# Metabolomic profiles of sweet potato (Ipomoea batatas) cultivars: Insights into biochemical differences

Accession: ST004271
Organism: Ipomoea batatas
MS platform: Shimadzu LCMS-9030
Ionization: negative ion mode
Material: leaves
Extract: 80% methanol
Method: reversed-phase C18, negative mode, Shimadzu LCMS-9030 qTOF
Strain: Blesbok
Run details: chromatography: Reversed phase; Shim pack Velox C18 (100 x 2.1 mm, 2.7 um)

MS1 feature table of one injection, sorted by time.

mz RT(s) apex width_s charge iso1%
481.4799 448 2.0e3 2 - -
555.6260 448 2.0e3 4 - -
655.2110 448 2.0e3 7 - -
557.9383 448 1.4e3 5 - -
558.0007 448 9.5e2 13 2 91
481.3907 448 2.7e3 4 - -
556.2152 448 2.3e3 10 2 80
481.7430 448 2.0e3 2 - -
482.4108 448 1.9e3 2 - -
555.7506 448 1.9e3 5 - -
482.4554 448 1.3e3 1 - -
482.0388 448 1.0e3 2 - -
459.2354 448 9.7e2 1 - -
557.4160 448 3.2e3 9 - -
557.8850 448 1.2e3 1 - -
481.9667 448 1.9e3 2 - -
555.7129 448 1.3e3 8 - -
482.1386 448 1.1e3 6 - -
481.6383 448 1.1e3 1 - -
555.5290 449 2.1e3 12 - -
481.9069 449 1.7e3 1 - -
433.3343 449 1.0e3 3 - -
481.3613 449 9.5e2 5 - -
879.4105 449 9.4e2 9 - -
545.2926 449 1.8e3 3 - -
481.5988 449 1.4e3 2 - -
433.3779 449 1.1e3 6 - -
482.0942 449 1.0e3 1 - -
878.4071 450 2.7e3 6 - -
557.1374 450 2.1e3 7 - -
556.4448 450 3.2e3 1 - -
481.8167 450 1.7e3 6 - -
557.9089 450 1.4e3 3 - -
481.7665 450 1.2e3 2 - -
408.2249 450 1.5e3 8 - -
966.5863 450 1.5e3 6 - -
433.3433 450 1.5e3 3 - -
691.2608 450 9.7e2 7 - -
556.0463 450 1.6e3 3 - -
446.0025 450 1.0e3 3 - -
556.9180 451 2.7e3 7 - -
482.5204 451 1.2e3 2 - -
277.1292 451 2.9e3 1 - -
445.7091 451 1.9e3 3 - -
555.9934 451 1.5e3 1 - -
327.1833 451 1.9e3 12 - -
445.8739 451 1.9e3 3 - -
555.8396 451 1.7e3 6 - -
481.5773 451 1.4e3 3 - -
557.8380 451 1.2e3 3 - -
556.0168 452 2.1e3 2 - -
555.6316 452 1.5e3 2 - -
447.7242 452 9.7e2 2 - -
929.5111 452 1.2e3 10 - -
445.1345 452 1.2e3 2 - -
447.3565 452 1.1e3 2 3 73
889.4844 452 9.4e2 5 - -
461.2585 452 9.1e2 10 - -
556.5248 452 2.4e3 2 - -
481.9152 452 1.8e3 2 - -
555.7476 452 1.4e3 2 - -
555.8108 453 1.9e3 3 - -
555.9904 453 1.7e3 3 - -
482.5389 453 1.1e3 2 - -
561.1602 453 1.1e3 5 - -
990.5405 453 1.0e3 4 - -
555.9398 453 2.4e3 1 - -
353.2493 453 1.3e3 5 - -
557.1596 453 2.5e3 3 - -
555.6974 453 1.4e3 5 - -
557.3940 453 1.1e3 5 - -
546.2815 453 1.0e3 2 - -
556.6087 453 9.8e2 5 - -
481.1734 453 3.7e3 3 - -
482.8564 453 2.5e3 6 - -
635.2526 453 1.7e3 7 - -
481.2129 453 1.7e3 2 - -
482.6199 454 2.0e3 10 - -
557.8607 454 9.8e2 2 - -
460.2558 454 3.5e3 13 - -
555.8726 454 2.7e3 1 2 36
445.8004 454 1.3e3 2 - -
481.7367 454 1.1e3 3 - -
481.8992 454 2.8e3 3 - -
445.8286 454 2.5e3 3 3 47
482.7502 454 2.4e3 10 - -
482.2038 454 2.0e3 8 2 97
482.5142 454 1.4e3 3 - -
557.1935 454 1.4e3 4 - -
482.0482 454 2.6e3 6 - -
481.6105 454 2.6e3 9 - -
445.7881 454 2.2e3 3 - -
482.5654 454 2.1e3 11 - -
482.0257 454 1.8e3 6 3 127
483.3633 454 1.5e3 6 - -
557.3715 454 1.1e3 6 - -
445.6739 454 1.0e3 3 - -
556.6548 454 1.0e3 1 - -
481.7213 455 3.5e3 7 - -
481.8283 455 3.2e3 4 - -
481.7495 455 3.1e3 9 - -
482.8276 455 2.7e3 9 2 32
555.9281 455 1.5e3 2 - -
481.4917 455 1.3e3 4 - -
446.1369 455 1.3e3 2 - -
481.9991 455 3.3e3 7 - -
482.7776 455 2.4e3 11 - -
481.7695 455 2.3e3 8 - -
482.5939 455 2.1e3 9 - -
545.2907 455 1.9e3 1 - -
557.1571 455 1.6e3 2 1 28
482.4633 455 1.5e3 7 - -
445.7703 455 1.2e3 2 - -
482.9820 455 9.6e2 8 - -
445.6344 455 9.4e2 2 - -
481.5401 455 3.2e3 7 - -
481.9225 455 2.9e3 5 - -
482.7234 455 2.5e3 9 - -
555.9192 455 2.3e3 2 - -
446.0817 455 1.8e3 1 - -
601.1607 455 1.5e3 8 - -
483.0085 455 1.1e3 10 - -
556.6354 455 1.0e3 5 - -
560.1781 455 9.2e2 9 - -
482.8014 455 2.5e3 9 - -
556.0151 455 1.8e3 5 - -
482.0747 456 3.0e3 7 3 123
481.9481 456 2.6e3 8 - -
481.5843 456 2.0e3 7 - -
482.8874 456 1.9e3 11 - -
481.4615 456 1.8e3 3 - -
481.6726 456 1.3e3 2 - -
564.1808 456 3.5e3 7 - -
556.1225 456 2.2e3 3 - -
445.5897 456 1.7e3 4 - -
556.2311 456 1.6e3 7 - -
445.7293 456 1.3e3 2 - -
521.1627 456 1.3e3 7 - -
557.8424 456 1.1e3 2 - -
483.0337 456 1.0e3 5 - -
482.1279 456 2.6e3 3 - -
481.9724 456 2.6e3 7 - -
556.2053 456 2.2e3 4 - -
482.1051 456 1.9e3 8 3 79
545.2776 456 1.6e3 1 - -
582.2932 456 1.2e3 2 - -
555.7463 456 9.8e2 2 - -
245.0431 456 9.5e2 10 - -
600.1579 456 3.8e3 7 - -
279.2330 456 2.5e3 6 1 27
481.5110 456 2.1e3 11 - -
559.1782 456 2.1e3 9 - -
642.3975 456 2.0e3 6 1 62
580.1885 456 1.5e3 10 - -
555.0593 456 1.0e3 3 - -
557.8577 456 9.6e2 2 - -
481.6401 457 1.4e3 5 - -
552.2047 457 9.4e2 8 - -
398.1330 457 3.9e3 6 1 32
481.8016 457 2.6e3 8 - -
555.5376 457 2.4e3 3 - -
565.1855 457 1.5e3 8 - -
556.4900 457 1.5e3 4 - -
482.4911 457 1.4e3 5 - -
445.4411 457 1.1e3 2 - -
445.9156 457 9.7e2 2 - -
617.2331 457 2.9e3 8 - -
481.8515 457 2.8e3 4 3 63
555.6818 457 2.2e3 1 - -
481.6571 457 1.5e3 10 - -
576.1808 457 1.1e3 4 - -
539.2161 457 9.4e2 13 - -
556.0621 457 2.1e3 2 - -
481.9289 457 2.0e3 2 - -
445.4502 457 1.9e3 1 - -
446.3432 457 1.9e3 2 - -
483.1285 457 1.8e3 10 - -
427.1643 457 1.6e3 7 - -
408.1615 457 1.5e3 11 - -
446.0821 457 1.4e3 1 - -
484.1903 457 1.0e3 2 - -
668.0650 457 1.0e3 13 - -
555.9728 457 2.9e3 3 - -
445.8477 457 1.4e3 2 - -
963.6955 457 1.0e3 2 - -
715.3718 458 2.7e3 7 1 48
482.6749 458 2.5e3 10 - -
555.8036 458 2.3e3 1 - -
482.6462 458 2.1e3 11 - -
445.4827 458 1.3e3 4 - -
556.8602 458 1.3e3 6 - -
484.0674 458 1.1e3 3 - -
481.8995 458 3.1e3 3 - -
481.6907 458 2.5e3 8 - -
481.4798 458 2.4e3 3 - -
446.3866 458 1.5e3 4 - -
483.0931 458 1.3e3 9 - -
481.8795 458 2.6e3 1 - -
483.3830 458 2.5e3 3 - -
602.1622 458 2.4e3 8 - -
